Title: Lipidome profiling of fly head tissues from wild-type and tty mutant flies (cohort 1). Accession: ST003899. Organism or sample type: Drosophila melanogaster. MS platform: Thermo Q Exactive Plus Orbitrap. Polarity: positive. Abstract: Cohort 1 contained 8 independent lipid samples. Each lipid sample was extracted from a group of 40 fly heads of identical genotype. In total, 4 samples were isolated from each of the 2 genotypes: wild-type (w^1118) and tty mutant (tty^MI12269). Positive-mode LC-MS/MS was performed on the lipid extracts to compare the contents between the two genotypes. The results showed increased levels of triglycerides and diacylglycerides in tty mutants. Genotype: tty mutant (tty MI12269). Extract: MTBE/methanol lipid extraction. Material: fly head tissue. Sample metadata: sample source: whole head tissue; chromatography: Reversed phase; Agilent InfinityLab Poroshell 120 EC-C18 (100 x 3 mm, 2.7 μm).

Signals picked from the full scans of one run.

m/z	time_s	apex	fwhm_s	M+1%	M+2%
596.489	835	1.1e5	13	-	-
594.509	836	3.0e5	13	-	-
772.629	836	2.8e5	3	-	-
587.525	836	2.7e5	3	-	-
816.667	836	2.7e5	6	-	-
803.601	836	1.8e5	11	-	-
799.610	836	1.2e5	5	-	-
800.616	836	5.5e5	11	-	-
632.525	836	5.3e5	7	-	-
832.662	836	3.5e5	5	-	-
552.535	836	3.4e5	7	-	-
416.446	836	3.0e5	6	-	-
565.483	836	2.9e5	8	48	-
564.535	836	2.9e5	4	-	-
534.524	836	1.8e5	5	-	-
587.509	836	1.6e5	7	-	-
610.541	836	1.3e5	10	-	-
754.536	836	1.2e5	5	-	-
729.187	836	8.8e4	10	-	-
363.228	836	8.3e4	18	-	-
701.561	836	7.7e4	4	-	-
604.512	837	1.6e5	8	-	-
815.664	837	4.2e5	13	-	-
535.472	838	3.6e5	10	-	-
801.619	838	3.2e5	7	-	-
802.598	838	2.8e5	9	-	-
565.538	838	1.4e5	6	-	-
755.620	838	1.0e5	6	-	-
356.279	838	6.9e4	9	-	-
726.543	838	4.6e5	8	55	-
705.590	838	2.9e5	9	-	-
754.574	838	1.5e5	8	-	-
578.505	838	1.4e5	3	-	-
652.587	838	1.4e5	6	-	-
782.509	838	1.3e5	4	-	-
516.462	838	8.6e4	8	-	-
417.449	838	6.6e4	7	-	-
584.561	839	2.3e5	9	44	-
587.517	839	2.3e5	4	-	-
591.498	839	1.6e5	9	-	-
831.685	839	1.3e5	6	-	-
587.527	839	1.3e5	7	-	-
337.274	839	3.1e5	12	-	-
577.494	839	2.1e5	5	-	-
680.550	839	1.7e5	6	-	-
529.462	839	1.3e5	10	-	-
337.346	839	1.2e5	5	-	-
575.504	839	1.1e5	8	-	-
537.165	839	1.1e5	5	-	-
486.355	839	9.6e4	4	-	-
584.489	839	8.4e4	6	-	-
368.264	839	7.7e4	4	-	-
640.587	839	5.8e4	3	-	-
768.540	840	1.9e5	7	-	-
553.539	840	1.6e5	11	-	-
536.475	840	1.5e5	9	-	-
614.483	840	1.2e5	3	-	-
563.515	840	1.2e5	3	-	-
432.332	840	1.1e5	7	-	-
393.409	840	1.0e5	4	-	-
710.593	840	9.7e4	8	-	-
700.527	840	9.2e4	6	-	-
359.315	840	9.0e4	3	-	-
727.938	840	8.1e4	3	-	-
575.465	840	7.6e4	6	-	-
437.435	840	6.4e4	4	-	-
603.503	840	2.2e5	2	-	-
553.483	840	2.0e5	7	-	-
563.540	840	1.8e5	13	-	-
706.594	840	1.7e5	9	-	-
448.350	840	1.2e5	9	-	-
613.480	840	1.2e5	8	-	-
830.635	840	1.0e5	8	-	-
752.564	840	8.9e4	3	-	-
366.264	840	7.5e4	5	-	-
307.248	840	7.5e4	8	-	-
331.284	840	6.3e4	5	-	-
554.551	841	7.4e4	5	-	-
756.634	841	5.1e5	11	57	-
691.563	841	1.7e5	3	-	-
620.525	841	6.0e4	7	-	-
514.556	842	2.9e5	11	-	-
666.463	842	1.6e5	4	-	-
810.599	842	1.6e5	13	67	-
636.557	842	1.3e5	8	-	-
740.576	842	1.1e5	5	-	-
339.362	842	8.1e4	7	-	-
742.619	842	7.2e4	3	-	-
701.560	842	6.8e4	3	-	-
576.571	842	1.8e5	8	-	-
605.518	842	8.8e4	7	-	-
774.645	842	8.5e4	7	-	-
723.563	843	1.6e5	11	-	-
709.515	843	1.5e5	9	-	-
598.531	843	1.1e5	11	-	-
736.541	844	1.7e5	10	-	-
450.333	844	5.1e4	3	-	-
609.593	845	1.4e5	10	-	-
627.234	845	8.4e4	11	-	-
444.405	845	7.8e4	5	-	-
